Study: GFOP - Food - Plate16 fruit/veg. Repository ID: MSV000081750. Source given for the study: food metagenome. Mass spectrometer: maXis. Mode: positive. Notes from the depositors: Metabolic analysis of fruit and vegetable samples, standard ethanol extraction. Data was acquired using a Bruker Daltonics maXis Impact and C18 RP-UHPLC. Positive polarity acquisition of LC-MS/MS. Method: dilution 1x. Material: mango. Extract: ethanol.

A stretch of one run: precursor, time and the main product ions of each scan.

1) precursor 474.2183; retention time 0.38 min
n	m/z	intensity [%]
1	132.102	100
2	136.062	40
3	86.097	30
4	268.103	22
5	133.105	9
6	127.040	4
7	87.101	3
8	145.049	3
9	226.018	2
10	137.063	2
11	269.107	2
12	153.019	2

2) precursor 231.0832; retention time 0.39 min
n	m/z	intensity [%]
1	142.085	100
2	229.155	58
3	114.055	12
4	70.067	11
5	143.086	7
6	98.061	7
7	124.075	6
8	231.082	4
9	86.063	4
10	97.028	4
11	114.092	4
12	96.081	4
13	116.072	4
14	126.091	3
15	170.077	3
16	194.081	2

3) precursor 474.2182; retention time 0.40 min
n	m/z	intensity [%]
1	132.102	100
2	136.061	82
3	268.103	40
4	86.097	29
5	133.105	11
6	269.106	8
7	137.064	7
8	153.019	7
9	127.039	4
10	226.016	3
11	151.037	3
12	214.062	3
13	270.095	3
14	145.045	3
15	191.040	3
16	85.028	3
17	205.053	2
18	97.029	2
19	199.010	2
20	87.101	2
21	115.075	2

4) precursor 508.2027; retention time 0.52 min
n	m/z	intensity [%]
1	166.086	100
2	120.080	94
3	167.090	13
4	121.084	11
5	149.059	8
6	103.053	3
7	166.047	3
8	216.121	2
9	131.048	2
10	127.039	2

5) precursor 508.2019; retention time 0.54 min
n	m/z	intensity [%]
1	166.086	100
2	120.081	85
3	121.083	10
4	167.089	9
5	149.062	5
6	139.075	4
7	131.049	4
8	345.131	3
9	127.036	3
10	103.054	3
11	317.081	2
12	130.066	2
13	216.120	2

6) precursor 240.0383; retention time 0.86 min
n	m/z	intensity [%]
1	157.050	100
2	139.001	85
3	129.018	62
4	133.049	48
5	111.006	44
6	120.007	32
7	115.039	25
8	157.012	17
9	134.005	15
10	143.004	11
11	158.056	10
12	101.998	10
13	115.006	10
14	158.995	9
15	124.994	8
16	140.006	7
17	161.014	7
18	98.013	6
19	177.006	6
20	140.984	6
21	191.020	6
22	162.991	6

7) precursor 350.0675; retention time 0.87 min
n	m/z	intensity [%]
1	129.055	100
2	157.026	66
3	203.019	49
4	143.009	45
5	240.039	35
6	153.013	34
7	205.015	27
8	191.020	27
9	166.001	27
10	158.996	22
11	134.005	19
12	182.016	19
13	157.049	19
14	148.020	18
15	189.005	18
16	146.060	17
17	157.000	16
18	120.006	16
19	146.005	14
20	267.003	14
21	295.033	14
22	155.009	13

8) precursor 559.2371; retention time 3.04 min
n	m/z	intensity [%]
1	559.237	100
2	399.227	15
3	335.098	10
4	230.138	6
5	359.127	5
6	217.049	5
7	212.125	5
8	311.144	4
9	216.129	4

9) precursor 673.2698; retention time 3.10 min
n	m/z	intensity [%]
1	673.270	100
2	541.231	8
3	346.126	4
4	361.165	3

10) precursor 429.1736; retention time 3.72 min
n	m/z	intensity [%]
1	267.120	100
2	429.172	21
3	268.125	17
4	265.103	13
5	136.079	7
6	199.112	6
7	171.147	5
8	205.122	5
9	266.108	5
10	235.142	5
11	185.043	4
12	269.118	4
13	116.070	3
14	133.104	3

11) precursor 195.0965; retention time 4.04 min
n	m/z	intensity [%]
1	154.062	100
2	139.038	88
3	111.046	22
4	138.067	21
5	103.056	12
6	96.022	10
7	107.048	10
8	135.082	8
9	93.032	8
10	135.043	8
11	91.055	6
12	154.030	5
13	105.070	5
14	124.051	5
15	115.054	4
16	140.041	4
17	155.066	4
18	105.044	4

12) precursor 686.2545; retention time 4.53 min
n	m/z	intensity [%]
1	193.086	100
2	153.018	52
3	209.080	25
4	194.088	15
5	622.026	13
6	165.088	7
7	266.067	5
8	248.054	5
9	353.136	5

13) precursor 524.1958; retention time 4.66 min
n	m/z	intensity [%]
1	193.086	100
2	209.082	27
3	165.090	15
4	149.058	14
5	194.091	11
6	181.086	9
7	177.054	8
8	210.085	7
9	133.065	6
10	223.042	6
11	150.070	5
12	184.077	5
13	329.169	4
14	167.071	4
15	211.089	4
16	191.066	4

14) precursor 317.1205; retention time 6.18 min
n	m/z	intensity [%]
1	154.941	100
2	172.951	74
3	136.930	68
4	190.962	56
5	228.979	25
6	298.984	19
7	149.059	19
8	246.988	16
9	255.037	15
10	210.967	13
11	192.957	13
12	237.028	10
13	118.920	10
14	280.972	9
15	95.088	8
16	105.035	7
17	214.964	7
18	93.071	7
19	140.986	6
20	107.088	6
21	131.082	6
22	98.975	6

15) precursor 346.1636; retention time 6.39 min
n	m/z	intensity [%]
1	156.036	100
2	149.011	40
3	131.001	34
4	311.065	26
5	265.138	25
6	167.022	23
7	228.059	21
8	147.032	19
9	191.024	17
10	293.055	17
11	311.189	16
12	346.164	15
13	329.198	15
14	158.996	15
15	189.005	13
16	98.975	12
17	177.006	11
18	237.062	11
19	170.997	9
20	219.016	8
21	161.011	7
22	217.036	7

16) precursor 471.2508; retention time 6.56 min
n	m/z	intensity [%]
1	431.217	100
2	447.181	89
3	311.257	47
4	448.183	21
5	413.206	14
6	432.217	13
7	312.260	12
8	308.943	12
9	465.192	10
10	195.001	9
11	429.170	9
12	246.985	8
13	210.966	7
14	190.964	7
15	351.250	6
16	120.967	6
17	136.929	6
18	311.192	6
19	329.208	6
20	326.955	5
21	364.972	5
22	176.992	4

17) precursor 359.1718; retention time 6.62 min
n	m/z	intensity [%]
1	156.035	100
2	149.011	42
3	131.001	38
4	147.029	37
5	337.205	35
6	293.054	29
7	359.171	28
8	177.008	27
9	167.023	25
10	278.145	20
11	311.064	19
12	189.006	18
13	191.023	16
14	228.058	16
15	221.032	12
16	355.215	12
17	237.060	12
18	233.035	11
19	319.192	11
20	279.038	10
21	227.021	10
22	182.035	9

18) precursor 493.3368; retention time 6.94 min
n	m/z	intensity [%]
1	184.073	100
2	313.273	24
3	237.220	16
4	239.237	16
5	311.256	12
6	219.210	11
7	314.279	6
8	124.999	5
9	137.133	4
10	329.269	4
11	121.101	3
12	331.284	3
13	135.117	3
14	238.220	3
15	109.101	3
16	123.118	3
17	312.259	3
18	95.087	2
19	240.237	2
20	97.102	2
21	156.034	2

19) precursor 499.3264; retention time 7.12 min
n	m/z	intensity [%]
1	184.073	100
2	459.247	73
3	475.213	21
4	339.289	21
5	104.107	18
6	496.341	16
7	195.004	10
8	313.272	9
9	185.074	9
10	460.252	9
11	497.343	8
12	337.277	7
13	124.999	7
14	441.241	6
15	476.216	5
16	379.286	5
17	340.294	5
18	278.144	4
19	86.099	4
20	263.232	4
21	228.978	4
22	493.226	4

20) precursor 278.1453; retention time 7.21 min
n	m/z	intensity [%]
1	149.012	100
2	131.001	68
3	167.022	42
4	156.033	14
5	95.087	12
6	112.993	10
7	203.022	9
8	98.973	8
9	227.023	8
10	81.071	8
11	177.006	8
12	79.056	8
13	119.017	7
14	191.022	7
15	109.103	6
16	97.029	6
17	128.022	6
18	233.029	5
19	158.997	5
20	105.071	5
21	142.998	5
22	185.033	5

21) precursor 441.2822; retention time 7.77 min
n	m/z	intensity [%]
1	441.283	100
2	313.276	11
3	331.214	5
4	438.506	5
5	355.211	5
6	314.280	4
7	373.226	3
8	257.248	3
9	340.298	3
10	356.224	3
11	327.220	3
12	98.982	2
13	155.010	2
14	189.012	2
15	183.038	2

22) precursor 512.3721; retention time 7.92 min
n	m/z	intensity [%]
1	348.240	100
2	311.190	60
3	230.135	50
4	329.201	50
5	348.742	44
6	223.048	17
7	112.029	15
8	312.195	13
9	311.259	11
10	385.222	10
11	193.117	9
12	349.244	9
13	330.203	9
14	131.002	9
15	293.179	8
16	149.011	8
17	239.140	8
18	367.216	8
19	135.116	6
20	121.104	5
21	167.021	5
22	350.239	4

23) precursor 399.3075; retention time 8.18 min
n	m/z	intensity [%]
1	399.309	100
2	175.015	12
3	231.074	7

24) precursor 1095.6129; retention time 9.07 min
n	m/z	intensity [%]
1	1095.606	100
2	335.258	5
3	163.061	3
4	336.264	3
5	309.243	3
6	588.476	2
7	261.219	2
8	310.245	2
9	587.472	2
10	127.037	2
11	817.377	2
12	556.290	2

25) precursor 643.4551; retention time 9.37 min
n	m/z	intensity [%]
1	643.456	100
2	335.217	10
3	391.244	7
4	641.427	3

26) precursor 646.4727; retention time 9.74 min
n	m/z	intensity [%]
1	646.473	100
2	643.450	32
3	335.219	20
4	391.251	19
5	644.455	19
6	203.144	16
7	204.143	9
8	311.251	7
9	221.150	7

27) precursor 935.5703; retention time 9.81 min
n	m/z	intensity [%]
1	935.572	100
2	681.345	3
3	657.345	3
4	335.257	2
5	311.258	2
6	336.262	2
7	312.259	2
8	572.475	1
9	682.353	1
10	261.221	1
11	337.271	1
12	571.475	1
13	658.357	1

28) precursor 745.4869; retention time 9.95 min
n	m/z	intensity [%]
1	745.488	100
2	601.518	63
3	184.073	42
4	602.523	35
5	493.279	19
6	603.526	9
7	494.282	5
8	262.251	5
9	309.241	5
10	261.220	3
11	304.262	3
12	185.075	3
13	148.998	2
14	267.265	2
15	341.304	2
16	571.469	2
17	135.117	2
18	617.452	2
19	516.475	2
20	414.209	2
21	95.086	2
22	416.211	2

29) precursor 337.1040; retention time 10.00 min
n	m/z	intensity [%]
1	88.076	100

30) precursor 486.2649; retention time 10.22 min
n	m/z	intensity [%]
1	165.090	100
2	164.084	25
3	205.121	13
4	166.093	9
5	427.355	5
6	177.091	5
7	188.969	5
8	191.105	5
9	109.101	4
10	137.094	4
11	313.273	4
12	189.005	3
13	311.025	3
14	429.371	3
15	189.091	3
16	203.108	3
17	205.091	3
18	428.353	3
19	199.112	2
20	225.048	2
21	193.020	2
22	335.145	2

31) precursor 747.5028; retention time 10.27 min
n	m/z	intensity [%]
1	747.503	100
2	495.293	10
3	184.072	8
4	493.278	7
5	496.296	2
6	494.282	2
7	311.257	2
8	309.243	1
9	310.246	1
10	312.260	1
11	547.461	1
12	313.265	1
13	744.556	1
14	237.223	1
15	473.309	1

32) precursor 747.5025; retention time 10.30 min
n	m/z	intensity [%]
1	747.503	100
2	495.293	10
3	493.277	9
4	184.073	5
5	496.296	3
6	494.283	2
7	311.257	2
8	312.261	1
9	309.241	1
10	310.247	1
11	744.555	1
12	219.215	1
13	471.294	1

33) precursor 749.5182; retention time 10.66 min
n	m/z	intensity [%]
1	749.518	100
2	495.293	19
3	184.073	14
4	746.482	8
5	148.997	7
6	620.474	6
7	496.297	5
8	311.259	4
9	747.484	2
10	598.494	2
11	312.263	2
12	621.478	1
13	619.471	1
14	497.293	1
15	167.009	1
16	745.481	1
17	150.001	1
18	597.487	1
19	313.271	1
20	549.478	1
21	599.486	1

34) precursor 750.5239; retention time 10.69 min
n	m/z	intensity [%]
1	750.522	100
2	184.073	49
3	493.276	27
4	497.310	14
5	494.281	7
6	311.257	6
7	337.273	5
8	747.487	4
9	148.999	4
10	621.472	3
11	498.314	3
12	495.293	3
13	309.244	3
14	573.487	2
15	239.238	2
16	748.481	2
17	313.273	2
18	620.477	2
19	599.492	1
20	261.221	1

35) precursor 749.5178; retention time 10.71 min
n	m/z	intensity [%]
1	749.518	100
2	184.073	37
3	746.482	15
4	148.997	13
5	620.474	12
6	493.277	11
7	311.258	10
8	337.274	8
9	497.309	6
10	573.492	5
11	598.492	5
12	747.487	4
13	309.242	3
14	621.483	3
15	494.283	3
16	498.312	2
17	619.473	2
18	574.494	2
19	338.277	2
20	745.478	1
21	339.294	1
22	313.274	1

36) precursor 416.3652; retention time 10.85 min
n	m/z	intensity [%]
1	151.074	100
2	150.068	60
3	416.366	48
4	191.107	24
5	152.080	13
6	122.072	10
7	177.093	9
8	135.078	7
9	163.076	7
10	135.117	5
11	205.121	5
12	364.357	5
13	336.331	5
14	123.082	5
15	149.098	5
16	107.087	5
17	362.379	4
18	109.102	3
19	192.109	3
20	107.048	3
21	338.343	3
22	164.083	2

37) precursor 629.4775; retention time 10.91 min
n	m/z	intensity [%]
1	629.474	100
2	317.209	16
3	373.234	13
4	313.270	7
5	335.252	7
6	566.469	5
7	595.473	4
8	365.116	3
9	626.490	3
10	627.494	3

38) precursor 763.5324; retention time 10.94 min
n	m/z	intensity [%]
1	763.532	100
2	497.309	9
3	507.296	7
4	621.482	7
5	164.008	4
6	508.292	4
7	597.486	3
8	719.452	3
9	760.471	3
10	123.116	3
11	120.964	2
12	599.507	2
13	325.205	2
14	313.272	2
15	337.273	2

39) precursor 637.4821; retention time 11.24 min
n	m/z	intensity [%]
1	637.481	100
2	337.271	7
3	335.258	5

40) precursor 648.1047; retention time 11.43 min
n	m/z	intensity [%]
1	648.104	100
2	438.289	8
3	447.292	6
4	621.416	4
5	505.335	4
6	322.203	4
7	389.245	3
8	563.383	3
9	467.311	3
10	525.344	3
11	157.122	3
12	533.335	3
13	632.431	2
14	193.115	2
15	409.770	2
16	496.834	2
17	646.457	2

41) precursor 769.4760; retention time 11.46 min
n	m/z	intensity [%]
1	769.475	100
2	599.505	19
3	489.234	13
4	325.211	11
5	600.506	7
6	767.568	6
7	467.248	6
8	767.455	5
9	337.272	4
10	170.981	4
11	184.072	3
12	195.001	3
13	263.241	2
14	183.038	2
15	468.252	2
16	490.254	2

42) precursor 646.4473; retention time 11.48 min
n	m/z	intensity [%]
1	587.468	100
2	447.293	50
3	467.308	44
4	621.422	41
5	505.337	41
6	475.287	39
7	588.471	36
8	525.355	30
9	80.948	30
10	82.947	28

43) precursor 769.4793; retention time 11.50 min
n	m/z	intensity [%]
1	769.474	100
2	489.235	12
3	325.212	12
4	599.504	11
5	467.252	9
6	170.980	5
7	767.465	4
8	326.214	4
9	600.505	4
10	490.238	4
11	195.001	2
12	468.257	2
13	184.072	2
14	337.278	2
15	433.206	1
16	263.237	1
17	767.531	1
18	601.502	1
19	183.042	1
20	95.086	1

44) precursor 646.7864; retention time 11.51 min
n	m/z	intensity [%]
1	409.274	100
2	621.417	66

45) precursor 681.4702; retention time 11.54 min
n	m/z	intensity [%]
1	613.482	100
2	614.482	40
3	615.486	11
4	679.464	8
5	613.395	5

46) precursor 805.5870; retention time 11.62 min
n	m/z	intensity [%]
1	805.579	100
2	523.323	13
3	599.501	5
4	339.288	4
5	524.313	3
6	600.506	2

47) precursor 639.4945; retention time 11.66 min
n	m/z	intensity [%]
1	639.498	100
2	115.963	6

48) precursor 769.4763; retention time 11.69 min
n	m/z	intensity [%]
1	769.477	100
2	325.211	14
3	489.234	13
4	467.251	11
5	599.501	9
6	490.242	6
7	195.003	5
8	767.461	3
9	679.494	3
10	170.979	3
11	600.509	3
12	767.540	2
13	263.237	2
14	468.254	2
15	326.219	2
16	680.487	1
17	184.075	1
18	601.476	1
19	124.938	1
20	183.035	1
21	211.011	1

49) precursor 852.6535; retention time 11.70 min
n	m/z	intensity [%]
1	852.655	100
2	467.251	1
3	599.503	1
4	600.514	1
5	283.017	1
6	849.477	1
7	124.086	1

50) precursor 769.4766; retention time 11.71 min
n	m/z	intensity [%]
1	769.477	100
2	325.211	14
3	489.234	12
4	467.255	10
5	599.507	4
6	195.004	4
7	767.467	4
8	468.261	4
9	170.979	3
10	679.490	3
11	326.213	3
12	490.233	3
13	600.508	2
14	433.208	1
15	767.531	1
16	679.447	1
17	680.501	1
18	184.071	1
19	323.199	1
20	211.011	1
21	339.285	1

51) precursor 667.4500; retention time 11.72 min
n	m/z	intensity [%]
1	667.452	100
2	467.306	6
3	447.294	6
4	409.271	5
5	496.337	4
6	621.419	3
7	389.248	3
8	380.245	3
9	87.043	2
10	563.364	2
11	649.400	2
12	591.374	2
13	390.257	2
14	108.086	2
15	438.290	2
16	175.132	2
17	505.341	2
18	117.089	2
19	331.208	2
20	663.596	2

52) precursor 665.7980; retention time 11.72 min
n	m/z	intensity [%]
1	447.293	100
2	467.309	89
3	505.333	79
4	621.407	64
5	438.298	55
6	496.334	54
7	651.429	54
8	525.855	53
9	651.761	50
10	380.245	48
11	510.563	48
12	157.119	44
13	389.257	43
14	423.258	43
15	452.283	43
16	622.415	41
17	467.813	40
18	601.482	40
19	322.208	39
20	409.266	39
21	175.135	39
22	448.302	39

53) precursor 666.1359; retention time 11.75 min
n	m/z	intensity [%]
1	495.267	100
2	551.329	80
3	607.390	46
4	552.333	40
5	496.271	34
6	663.457	29
7	608.390	28
8	439.207	27
9	440.207	16
10	664.453	14
11	553.336	14
12	447.294	11
13	380.241	10
14	383.142	10
15	389.249	9
16	365.104	9
17	438.788	9
18	651.770	8
19	467.308	7
20	621.417	7
21	409.274	6
22	525.355	6

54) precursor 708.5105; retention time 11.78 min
n	m/z	intensity [%]
1	607.393	100
2	663.453	94
3	551.329	87
4	495.266	69
5	664.457	44
6	608.395	43
7	552.334	33
8	496.269	20
9	439.203	9
10	609.403	8
11	665.458	7
12	553.337	5
13	497.268	5
14	708.512	3

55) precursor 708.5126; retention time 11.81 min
n	m/z	intensity [%]
1	607.391	100
2	551.329	96
3	663.455	96
4	495.266	64
5	664.457	49
6	608.395	44
7	552.333	40
8	496.268	19
9	439.202	10
10	609.401	8
11	553.335	8
12	665.460	8
13	607.300	3
14	708.508	3
15	440.207	2
16	663.328	2
17	497.280	2

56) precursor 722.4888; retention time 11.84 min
n	m/z	intensity [%]
1	685.436	100
2	686.440	31
3	599.505	28
4	600.505	8
5	148.995	6
6	595.466	6
7	722.481	5
8	551.331	4
9	337.273	4
10	263.236	4
11	495.266	4
12	607.387	4
13	663.459	4
14	573.483	3
15	596.475	3
16	687.449	2

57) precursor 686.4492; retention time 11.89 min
n	m/z	intensity [%]
1	686.450	100
2	417.251	9
3	615.501	9
4	591.368	8
5	671.117	7
6	200.122	6
7	475.295	6
8	616.493	6
9	533.332	5

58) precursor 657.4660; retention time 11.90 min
n	m/z	intensity [%]
1	589.483	100
2	590.483	38
3	567.475	24
4	655.525	13
5	591.489	10
6	568.479	9
7	90.977	8
8	654.542	5
9	301.212	4

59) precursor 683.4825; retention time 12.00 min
n	m/z	intensity [%]
1	615.494	100
2	616.500	46
3	496.327	8
4	617.497	8
5	467.305	6
6	438.287	6
7	90.978	6
8	380.235	5
9	186.122	5
10	679.457	5

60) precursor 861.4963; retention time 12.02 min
n	m/z	intensity [%]
1	861.496	100
2	589.245	52
3	590.247	24
4	591.260	12
5	544.247	3
6	592.256	2
7	529.213	2
8	545.253	1
